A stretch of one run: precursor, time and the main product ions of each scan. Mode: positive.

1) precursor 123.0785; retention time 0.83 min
|Mass|int %|
|---:|---:|
|54.035|100|
|55.934|87|
|50.015|38|
|55.980|20|
|69.934|19|
|66.037|16|
|78.030|13|
|53.035|9|
|53.938|7|
|52.941|4|
|80.047|3|

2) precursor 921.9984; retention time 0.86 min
|Mass|int %|
|---:|---:|
|433.918|100|
|789.990|71|
|677.956|68|
|321.905|64|
|250.886|63|
|229.893|63|
|921.994|53|
|50.985|49|
|357.923|44|
|454.903|43|
|769.952|41|
|565.937|39|
|258.935|39|
|543.957|39|

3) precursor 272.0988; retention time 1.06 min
|Mass|int %|
|---:|---:|
|154.047|100|
|155.054|72|
|127.042|70|
|186.062|66|
|181.055|52|
|193.055|52|
|167.043|44|
|140.034|43|
|66.036|41|
|166.041|40|
|127.022|38|
|173.083|35|
|85.994|34|
|129.042|32|

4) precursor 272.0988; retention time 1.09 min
|Mass|int %|
|---:|---:|
|77.029|100|
|118.048|44|
|140.031|43|
|64.023|42|
|91.043|37|
|58.057|36|
|79.044|35|
|93.046|34|
|167.043|33|
|127.036|29|
|113.020|28|
|79.033|28|
|65.033|24|
|103.041|24|

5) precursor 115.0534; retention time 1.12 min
|Mass|int %|
|---:|---:|
|62.008|100|
|63.015|65|
|61.000|39|
|51.017|35|
|74.006|20|
|50.008|17|
|84.996|14|
|89.024|12|
|72.996|5|
|56.039|4|
|113.026|4|
|98.001|3|
|85.063|1|

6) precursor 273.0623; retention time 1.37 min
|Mass|int %|
|---:|---:|
|77.036|100|
|64.016|27|
|115.052|22|
|79.057|21|
|104.046|19|
|107.047|17|
|51.023|17|
|78.036|16|
|168.062|14|
|53.039|14|
|65.038|9|
|82.955|9|
|152.060|6|
|156.079|6|

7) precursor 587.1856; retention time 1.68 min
|Mass|int %|
|---:|---:|
|55.045|100|
|220.080|33|
|114.051|23|
|221.074|20|
|167.036|19|
|248.067|17|
|211.061|13|
|209.068|12|
|378.080|10|
|231.107|10|
|150.075|7|
|285.093|6|
|79.045|5|

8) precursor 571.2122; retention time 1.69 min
|Mass|int %|
|---:|---:|
|144.058|100|
|105.055|89|
|277.083|75|
|105.941|59|
|450.164|57|
|82.053|46|
|194.075|44|
|57.065|43|
|59.042|42|
|194.055|34|
|192.082|29|
|439.105|28|
|196.087|27|
|299.068|26|

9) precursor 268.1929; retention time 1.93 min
|Mass|int %|
|---:|---:|
|167.051|100|
|118.049|88|
|168.058|74|
|77.029|62|
|80.038|42|
|107.048|40|
|65.030|36|
|66.038|34|
|91.042|31|
|166.046|21|
|78.031|20|
|128.046|20|
|140.032|18|
|117.041|18|

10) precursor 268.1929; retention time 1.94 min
|Mass|int %|
|---:|---:|
|167.053|100|
|77.030|55|
|168.061|51|
|118.051|43|
|91.045|43|
|166.048|36|
|65.031|30|
|93.047|30|
|169.068|26|
|117.046|25|
|107.048|24|
|80.040|21|
|183.071|20|
|92.048|18|

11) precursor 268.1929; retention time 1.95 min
|Mass|int %|
|---:|---:|
|167.055|100|
|118.052|78|
|168.060|65|
|77.031|56|
|65.030|44|
|91.043|39|
|166.048|37|
|66.039|34|
|51.017|29|
|107.049|29|
|80.041|25|
|182.071|19|
|92.047|16|
|116.038|16|

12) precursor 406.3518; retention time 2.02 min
|Mass|int %|
|---:|---:|
|70.058|100|
|57.064|44|
|58.058|21|
|84.071|9|
|88.062|8|
|143.062|7|
|91.043|6|
|77.029|6|
|98.080|6|
|56.044|5|
|141.157|5|
|68.043|5|
|130.061|4|
|206.240|4|

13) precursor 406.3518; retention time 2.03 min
|Mass|int %|
|---:|---:|
|70.058|100|
|57.063|68|
|88.065|26|
|58.058|15|
|114.077|8|
|71.074|8|
|53.030|8|
|84.071|7|
|86.087|5|
|210.192|4|
|72.074|4|
|68.040|4|
|73.017|3|
|105.060|2|

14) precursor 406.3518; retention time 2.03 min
|Mass|int %|
|---:|---:|
|70.057|100|
|57.063|62|
|58.058|36|
|84.070|16|
|54.028|15|
|68.041|13|
|82.053|13|
|71.059|12|
|325.819|12|
|88.064|11|
|100.060|9|
|114.076|8|
|81.060|6|
|86.084|6|

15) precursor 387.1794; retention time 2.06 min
|Mass|int %|
|---:|---:|
|105.058|100|
|77.030|48|
|79.045|30|
|103.042|23|
|88.010|6|
|91.044|6|
|106.061|4|
|78.035|4|
|65.029|4|
|51.017|3|
|70.054|2|
|80.048|1|
|93.061|1|
|119.041|1|

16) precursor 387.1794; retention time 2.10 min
|Mass|int %|
|---:|---:|
|105.058|100|
|77.030|37|
|79.044|37|
|103.041|17|
|106.060|9|
|78.033|6|
|91.043|5|
|51.018|3|
|104.043|2|
|119.038|1|
|80.047|1|
|107.064|1|
|157.066|1|

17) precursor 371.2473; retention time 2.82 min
|Mass|int %|
|---:|---:|
|339.186|100|
|340.190|30|
|184.110|12|
|157.088|10|
|325.168|9|
|158.093|8|
|341.191|3|
|198.127|3|
|182.096|2|
|185.115|2|
|181.089|2|
|323.150|2|
|156.078|2|
|183.102|2|

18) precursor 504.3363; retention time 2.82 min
|Mass|int %|
|---:|---:|
|132.080|100|
|174.127|62|
|118.064|55|
|144.079|35|
|158.096|26|
|159.102|23|
|145.087|23|
|117.057|19|
|106.063|16|
|133.083|16|
|57.068|14|
|131.071|14|
|175.128|10|
|77.037|9|

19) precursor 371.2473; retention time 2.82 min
|Mass|int %|
|---:|---:|
|339.184|100|
|340.187|33|
|157.086|19|
|184.110|16|
|325.168|11|
|158.094|10|
|182.095|9|
|143.076|4|
|326.165|3|
|183.104|3|
|198.125|3|
|181.089|3|
|341.190|3|
|323.148|3|

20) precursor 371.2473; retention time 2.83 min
|Mass|int %|
|---:|---:|
|339.183|100|
|340.186|41|
|157.086|17|
|184.113|14|
|325.164|10|
|182.096|7|
|158.094|7|
|341.189|6|
|324.152|4|
|156.076|3|
|170.092|3|
|309.132|3|
|311.143|3|
|142.073|3|

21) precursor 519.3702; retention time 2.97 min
|Mass|int %|
|---:|---:|
|57.069|100|
|250.062|70|
|156.020|24|
|174.031|13|
|251.065|11|
|91.055|11|
|58.072|11|
|77.038|7|
|306.121|7|
|147.115|6|
|252.068|5|
|148.114|5|
|105.069|4|
|157.021|4|

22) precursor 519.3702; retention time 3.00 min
|Mass|int %|
|---:|---:|
|57.069|100|
|250.061|66|
|251.060|24|
|156.018|20|
|77.038|15|
|306.118|14|
|174.029|13|
|132.089|12|
|117.067|7|
|303.005|6|
|133.063|6|
|79.052|6|
|434.358|5|
|215.028|5|

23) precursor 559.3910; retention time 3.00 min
|Mass|int %|
|---:|---:|
|198.127|100|
|371.245|97|
|514.315|59|
|199.132|55|
|357.228|38|
|355.213|36|
|214.157|33|
|515.317|29|
|356.222|27|
|315.185|26|
|372.251|22|
|158.094|20|
|529.334|19|
|341.206|19|

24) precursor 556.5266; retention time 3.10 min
|Mass|int %|
|---:|---:|
|57.079|100|
|70.076|50|
|71.097|16|
|102.108|16|
|55.063|15|
|88.087|9|
|58.074|7|
|81.085|6|
|69.079|6|
|371.307|6|
|83.097|6|
|132.123|5|
|198.160|5|
|84.092|5|

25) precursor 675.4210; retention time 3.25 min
|Mass|int %|
|---:|---:|
|105.070|100|
|107.081|59|
|57.070|51|
|119.085|48|
|318.112|45|
|120.076|44|
|135.077|35|
|550.135|29|
|447.173|28|
|87.038|24|
|121.066|20|
|266.108|15|
|391.193|10|
|302.191|10|

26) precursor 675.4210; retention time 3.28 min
|Mass|int %|
|---:|---:|
|105.068|100|
|121.062|56|
|83.047|46|
|69.029|42|
|205.136|34|
|85.025|33|
|97.089|31|
|69.067|29|
|300.117|27|
|197.109|26|
|237.095|26|
|221.100|19|
|193.012|19|
|247.092|18|

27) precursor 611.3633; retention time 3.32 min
|Mass|int %|
|---:|---:|
|57.069|100|
|293.070|43|
|387.107|32|
|294.072|16|
|77.037|16|
|275.059|10|
|388.116|8|
|147.114|7|
|91.053|7|
|233.031|5|
|311.076|5|
|295.081|5|
|133.100|4|
|349.127|4|

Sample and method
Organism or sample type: Antarctic bacteria
Mass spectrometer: Agilent QTOF
Treatment: lipopolysaccharide (LPS)
Medium: M2
Data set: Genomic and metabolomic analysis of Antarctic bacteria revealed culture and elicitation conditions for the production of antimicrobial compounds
